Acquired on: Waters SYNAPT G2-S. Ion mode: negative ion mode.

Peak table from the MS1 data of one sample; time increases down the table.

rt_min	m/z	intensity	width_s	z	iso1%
8.30	469.703	7.9e2	62	-	-
8.30	339.077	6.4e2	5	-	-
8.32	584.283	3.5e3	4	1	22
8.32	611.317	2.1e3	3	-	-
8.32	543.253	1.8e3	5	1	41
8.32	641.189	1.4e3	3	1	34
8.32	751.241	1.3e3	3	-	-
8.32	635.278	1.3e3	4	-	-
8.32	557.264	8.5e2	4	-	-
8.32	709.178	8.4e2	5	-	-
8.32	611.239	6.5e2	4	-	-
8.34	525.283	1.1e3	22	-	-
8.34	483.275	6.0e2	6	-	-
8.34	562.281	4.4e2	11	-	-
8.35	637.293	3.4e3	7	-	-
8.35	261.114	3.1e3	4	-	-
8.35	613.334	1.9e3	5	-	-
8.35	559.278	1.4e3	4	-	-
8.35	641.236	1.3e3	4	-	-
8.35	473.180	1.2e3	4	-	-
8.35	318.132	7.4e2	25	-	-
8.35	592.264	7.4e2	32	-	-
8.35	285.116	4.5e2	8	-	-
8.37	418.176	3.3e3	4	-	-
8.37	661.358	2.8e3	3	-	-
8.37	593.256	1.1e3	8	-	-
8.37	534.286	4.8e2	7	-	-
8.37	485.289	4.1e2	11	-	-
8.39	524.277	3.2e3	43	-	-
8.39	687.429	2.4e3	3	-	-
8.39	555.328	1.6e3	4	-	-
8.39	465.323	1.1e3	5	-	-
8.39	623.342	5.7e2	7	-	-
8.39	461.287	5.7e2	7	-	-
8.39	528.266	5.7e2	37	1	55
8.39	435.204	5.5e2	10	-	-
8.39	541.239	4.6e2	5	-	-
8.39	1050.543	4.0e2	24	-	-
8.40	667.258	3.3e3	5	-	-
8.40	459.271	2.6e3	5	1	31
8.40	462.290	1.3e3	5	-	-
8.40	604.217	1.1e3	5	-	-
8.40	521.255	1.1e3	6	-	-
8.40	526.271	9.3e2	5	-	-
8.40	625.195	8.4e2	4	-	-
8.40	693.183	6.1e2	5	-	-
8.40	589.242	6.0e2	8	-	-
8.40	357.144	5.7e2	7	-	-
8.40	423.184	4.9e2	7	-	-
8.40	545.305	4.3e2	8	-	-
8.42	339.074	2.0e3	5	-	-
8.42	528.108	1.1e3	7	-	-
8.42	291.163	1.1e3	17	-	-
8.42	149.061	9.5e2	8	-	-
8.42	193.087	5.6e2	9	-	-
8.42	509.256	5.2e2	10	-	-
8.42	146.962	4.6e2	27	-	-
8.42	213.149	3.9e2	7	-	-
8.45	449.327	1.2e3	5	1	42
8.45	263.131	8.7e2	17	-	-
8.45	517.310	6.5e2	14	-	-
8.45	519.258	5.6e2	18	-	-
8.47	513.776	3.5e3	89	1	23
8.47	261.115	2.9e3	5	-	-
8.47	354.174	1.1e3	6	-	-
8.47	269.175	8.0e2	7	-	-
8.47	503.333	7.2e2	9	-	-
8.48	468.702	2.5e3	61	-	-
8.48	629.330	1.4e3	4	-	-
8.48	521.284	1.3e3	5	-	-
8.48	584.283	1.1e3	5	-	-
8.48	180.973	8.4e2	24	-	-
8.48	527.275	7.8e2	8	-	-
8.48	576.327	6.3e2	42	-	-
8.48	511.263	5.1e2	21	-	-
8.48	154.947	4.4e2	5	-	-
8.50	515.302	3.5e3	11	1	34
8.50	251.132	3.2e3	11	1	15
8.50	279.614	2.4e3	32	2	32
8.50	227.165	1.7e3	3	-	-
8.50	635.279	1.4e3	5	1	30
8.50	657.256	9.2e2	5	-	-
8.50	589.273	8.9e2	4	-	-
8.50	639.222	8.2e2	5	-	-
8.50	568.265	8.0e2	32	-	-
8.50	600.230	6.6e2	7	-	-
8.50	249.152	6.5e2	8	-	-
8.50	373.202	6.0e2	75	-	-
8.50	232.924	4.3e2	6	-	-
8.50	378.918	4.0e2	15	-	-
8.52	313.157	2.8e3	8	1	17
8.52	261.978	8.8e2	32	-	-
8.52	625.355	8.0e2	3	1	48
8.52	384.934	5.3e2	20	-	-
8.52	295.138	4.4e2	19	-	-
8.54	631.346	2.0e3	4	-	-
8.54	396.970	1.6e3	6	-	-
8.54	361.163	1.4e3	4	-	-
8.54	360.148	1.1e3	27	2	47
8.54	418.972	9.4e2	7	-	-
